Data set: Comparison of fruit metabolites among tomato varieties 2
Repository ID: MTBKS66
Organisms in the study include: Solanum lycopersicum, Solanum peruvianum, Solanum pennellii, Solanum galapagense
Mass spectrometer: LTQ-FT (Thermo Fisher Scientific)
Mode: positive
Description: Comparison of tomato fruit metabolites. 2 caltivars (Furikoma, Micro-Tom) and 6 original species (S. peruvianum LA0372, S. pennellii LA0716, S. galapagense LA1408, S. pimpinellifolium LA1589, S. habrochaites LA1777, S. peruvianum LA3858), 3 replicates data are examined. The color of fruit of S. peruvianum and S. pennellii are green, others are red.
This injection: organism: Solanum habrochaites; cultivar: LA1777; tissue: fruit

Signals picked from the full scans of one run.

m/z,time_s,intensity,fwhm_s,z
310.000,216,4.3e5,9,1
610.292,216,4.1e5,11,-
235.181,220,2.6e5,16,-
311.996,225,9.9e4,9,1
235.181,234,2.7e5,19,1
308.002,244,3.3e5,8,1
610.291,244,2.9e5,9,-
311.997,244,1.0e5,6,-
609.288,248,7.5e5,6,-
810.414,252,6.8e5,11,-
609.288,255,8.3e5,10,1
810.931,255,5.1e5,8,-
308.003,255,3.5e5,8,-
310.000,255,3.5e5,8,-
235.181,263,2.5e5,9,1
609.288,270,8.0e5,9,1
308.003,270,3.3e5,8,-
309.999,270,3.2e5,8,-
311.997,270,1.0e5,9,-
235.181,274,2.5e5,19,-
810.914,277,4.7e5,11,-
609.288,286,1.5e6,8,1
810.428,286,1.3e6,6,2
308.003,286,6.4e5,6,-
310.000,286,6.2e5,11,1
235.181,296,2.7e5,35,1
309.999,302,3.3e5,5,-
311.997,302,1.1e5,13,-
235.181,316,2.7e5,11,-
810.418,324,9.9e5,61,-
309.998,324,5.2e5,67,1
610.287,324,4.4e5,79,-
235.181,327,2.7e5,8,-
235.181,335,2.7e5,14,-
311.996,351,1.0e5,6,1
311.995,354,1.2e5,30,1
235.181,356,2.9e5,25,1
235.181,364,2.6e5,8,-
235.182,369,5.7e5,14,-
378.038,369,5.0e5,7,-
609.301,369,1.1e5,12,-
325.112,372,8.5e6,9,1
487.167,374,1.8e5,12,1
667.231,376,9.7e4,12,1
235.180,382,1.6e5,7,-
381.080,384,2.2e5,39,1
723.196,384,1.6e5,12,1
360.150,386,1.0e5,10,-
649.219,389,1.8e5,15,-
505.176,389,1.2e5,25,1
1369.472,389,1.1e5,18,-
343.123,391,3.4e5,18,1
458.187,391,9.4e4,9,1
360.150,395,1.1e5,25,1
1027.357,396,2.2e5,22,1
326.117,396,1.6e5,18,-
325.116,396,1.0e5,11,-
685.240,398,3.6e5,25,1
335.063,398,1.2e5,6,-
723.196,400,1.0e5,20,1
274.103,400,9.8e4,7,-
677.180,402,2.2e5,7,1
593.192,402,2.0e5,9,1
543.132,404,9.3e4,11,-
607.172,409,1.9e5,9,-
235.180,411,1.8e5,26,1
690.186,414,1.2e5,8,-
348.070,416,1.6e6,6,1
244.093,416,4.1e5,6,-
256.081,416,1.6e5,6,-
607.207,416,9.9e4,10,-
299.134,416,9.1e4,6,-
440.175,417,4.0e5,6,-
416.212,417,1.5e5,6,-
460.201,419,2.3e5,8,-
268.104,420,1.7e5,8,-
339.154,422,1.1e6,15,1
681.269,422,2.3e5,12,1
235.180,422,1.5e5,7,-
235.180,442,1.7e5,18,-
380.032,443,8.9e4,140,-
610.283,445,1.4e5,192,-
230.990,451,9.2e4,8,-
235.180,453,1.7e5,15,-
230.990,456,1.1e5,7,-
235.180,460,1.6e5,10,-
230.990,463,1.3e5,16,-
423.016,466,9.6e4,26,1
234.061,472,1.2e5,9,-
423.017,477,8.7e4,39,-
230.990,479,1.1e5,19,1
234.061,480,1.3e5,12,-
234.061,486,1.1e5,7,1
230.990,492,9.2e4,42,-
235.180,499,1.5e5,38,1
339.155,522,9.2e4,32,-
235.181,554,1.6e5,7,-
235.180,561,1.8e5,36,-
235.180,567,1.8e5,14,-
810.915,574,1.4e5,111,-
235.181,586,1.5e5,11,1
810.414,595,1.8e5,113,1
235.180,597,1.7e5,31,1
348.070,600,8.0e5,6,-
150.058,600,1.3e5,6,-
235.180,605,1.6e5,13,-
234.061,609,3.4e5,10,1
193.034,609,1.5e5,11,-
385.061,609,1.2e5,11,1
193.034,611,1.4e5,11,-
235.180,620,1.7e5,20,1
235.180,629,1.8e5,26,1
235.181,665,1.4e5,7,-
235.180,670,1.5e5,11,-
235.180,686,1.6e5,13,-
235.181,690,1.5e5,7,1
235.180,701,1.7e5,23,1
173.129,707,1.3e5,8,1
398.201,709,8.9e4,8,-
173.128,711,3.0e5,13,1
235.180,716,1.4e5,5,-
235.180,721,1.6e5,17,1
268.103,725,9.5e4,6,-
268.103,728,7.0e5,5,1
526.202,728,1.8e5,7,-
339.154,730,5.0e6,7,1
268.104,730,1.3e6,5,1
173.128,733,3.9e5,10,1
179.118,734,4.8e5,8,1
138.091,734,1.4e5,8,-
235.180,736,1.2e5,8,-
138.091,736,1.1e5,7,-
235.180,741,1.7e5,7,-
284.099,747,8.8e5,7,1
235.180,747,1.8e5,7,-
284.099,748,8.0e5,7,1
286.092,755,2.4e5,7,1
609.280,760,3.8e5,564,-
277.092,778,2.7e5,8,1
235.180,778,2.1e5,16,1
235.180,785,2.2e5,19,1
376.039,791,2.9e5,8,-
352.160,793,1.0e5,13,1
286.092,802,2.7e5,7,1
286.092,804,1.1e5,11,1
374.108,815,3.1e5,9,1
380.032,815,9.5e4,22,1
376.038,817,3.1e5,465,-
631.198,817,1.0e5,15,1
306.181,823,1.3e5,9,1
235.181,832,2.3e5,12,1
425.155,847,9.3e4,7,-
207.112,849,8.7e4,7,-
207.113,854,4.0e5,7,1
207.113,856,3.5e5,7,1
166.086,856,2.3e5,7,-
723.176,861,1.1e5,15,1
376.039,863,3.0e5,8,-
312.130,867,1.0e5,8,-
235.180,871,2.6e5,55,-
376.038,887,3.2e5,6,1
380.033,887,8.6e4,9,-
376.038,891,3.1e5,8,-
517.155,900,7.4e5,9,1
378.036,900,3.0e5,7,1
517.148,900,1.1e5,9,1
235.181,902,2.9e5,34,1
376.038,904,3.4e5,59,-
427.137,904,2.3e5,11,1
235.181,906,3.0e5,8,1
315.107,910,1.0e5,8,-
333.118,910,1.0e5,12,-
332.134,910,9.4e4,8,-
378.036,912,3.2e5,15,-
413.157,912,1.9e5,8,-
235.118,913,8.9e4,6,-
235.181,919,2.9e5,10,-
810.915,921,1.8e5,363,-
342.155,929,8.7e4,8,-
163.123,936,1.9e5,6,-
163.123,940,4.2e5,11,1
265.154,945,1.4e6,9,-
660.169,947,3.9e5,8,1
298.097,947,1.6e5,4,-
265.155,948,1.4e6,8,-
378.036,953,2.8e5,12,-
235.181,955,2.6e5,9,1
376.038,959,3.3e5,18,1
810.414,959,2.1e5,363,-
380.032,968,1.1e5,78,-
235.181,970,3.3e5,42,1
378.035,970,3.3e5,25,-
517.156,970,1.4e5,10,1
343.102,974,4.2e5,10,1
384.129,974,3.7e5,10,1
345.117,980,2.3e5,7,-
432.151,980,9.0e4,21,1
415.173,982,7.2e5,11,1
415.168,982,1.1e5,9,1
205.097,983,4.1e5,7,1
